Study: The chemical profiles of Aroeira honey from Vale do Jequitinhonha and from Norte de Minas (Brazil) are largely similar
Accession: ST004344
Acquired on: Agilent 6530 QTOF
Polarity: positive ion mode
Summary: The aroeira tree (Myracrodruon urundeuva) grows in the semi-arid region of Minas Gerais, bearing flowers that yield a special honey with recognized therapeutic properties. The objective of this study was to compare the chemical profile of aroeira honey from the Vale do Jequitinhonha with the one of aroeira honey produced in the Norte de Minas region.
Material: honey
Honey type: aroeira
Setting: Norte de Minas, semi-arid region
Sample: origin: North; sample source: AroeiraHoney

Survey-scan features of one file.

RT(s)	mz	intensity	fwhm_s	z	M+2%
720	273.173	1.2e3	9	-	-
720	241.091	1.2e3	2	-	-
720	368.067	1.0e3	22	-	-
720	449.790	2.1e3	31	1	-
720	215.123	1.4e3	6	-	-
720	251.124	1.3e3	3	-	-
720	139.075	1.2e3	16	-	-
720	143.063	1.0e3	9	-	-
721	158.153	3.9e3	36	-	-
721	450.243	3.4e3	3	2	-
721	313.125	2.9e3	5	-	-
721	273.134	2.2e3	4	-	-
721	133.926	1.7e3	14	-	-
721	441.801	1.5e3	5	-	-
721	297.116	1.2e3	3	-	-
721	127.073	1.1e3	3	-	-
721	158.189	1.1e3	7	-	-
721	135.044	3.8e3	8	-	-
721	367.164	3.4e3	4	-	-
721	377.109	2.5e3	8	-	-
721	353.242	2.3e3	4	-	-
721	225.145	1.4e3	5	-	-
721	352.100	1.4e3	7	-	-
721	441.296	1.3e3	9	-	-
721	200.106	1.3e3	4	-	-
721	367.123	1.2e3	3	-	-
721	293.134	1.2e3	4	-	-
721	269.062	1.1e3	14	-	-
722	377.112	3.6e3	5	-	-
722	223.132	2.5e3	9	-	-
722	282.187	1.8e3	4	-	-
722	159.083	1.7e3	27	-	-
722	267.157	1.2e3	6	-	-
722	170.154	1.1e3	4	-	-
723	240.943	1.9e3	6	-	-
723	100.932	1.6e3	18	-	-
723	207.140	1.1e3	5	-	-
724	185.117	4.1e3	5	-	-
724	113.963	2.6e3	18	-	-
724	171.100	2.1e3	4	-	-
724	111.010	1.9e3	7	-	-
724	109.029	1.5e3	7	-	-
724	101.965	1.5e3	4	-	-
724	103.076	1.4e3	4	-	-
724	223.097	1.2e3	7	-	-
725	182.986	4.1e3	4	-	-
725	151.035	2.9e3	5	-	-
725	182.963	2.2e3	5	-	-
725	139.964	2.1e3	5	-	-
725	115.958	1.8e3	6	-	-
725	197.080	1.7e3	7	-	-
725	239.128	1.7e3	7	-	-
725	145.954	1.4e3	5	-	-
725	195.099	1.4e3	4	-	-
725	216.159	1.2e3	4	-	-
725	141.091	1.1e3	5	-	-
725	129.053	1.1e3	4	-	-
725	227.060	1.3e3	5	-	-
726	127.039	2.7e3	6	-	-
726	239.125	2.3e3	4	-	-
726	138.089	1.9e3	5	-	-
726	371.169	1.9e3	4	-	-
726	112.007	1.8e3	6	-	-
726	126.968	1.7e3	6	-	-
726	241.143	1.5e3	4	-	-
726	155.107	1.3e3	5	-	-
726	158.003	1.1e3	5	-	-
726	253.142	1.1e3	4	-	-
726	241.946	1.9e3	4	-	-
727	391.284	2.9e3	29	-	-
727	198.149	1.9e3	8	-	-
727	293.172	1.1e3	4	-	-
727	302.146	3.8e3	3	-	-
727	106.065	3.5e3	2	-	-
727	108.083	1.1e3	6	-	-
729	128.987	3.2e3	7	-	-
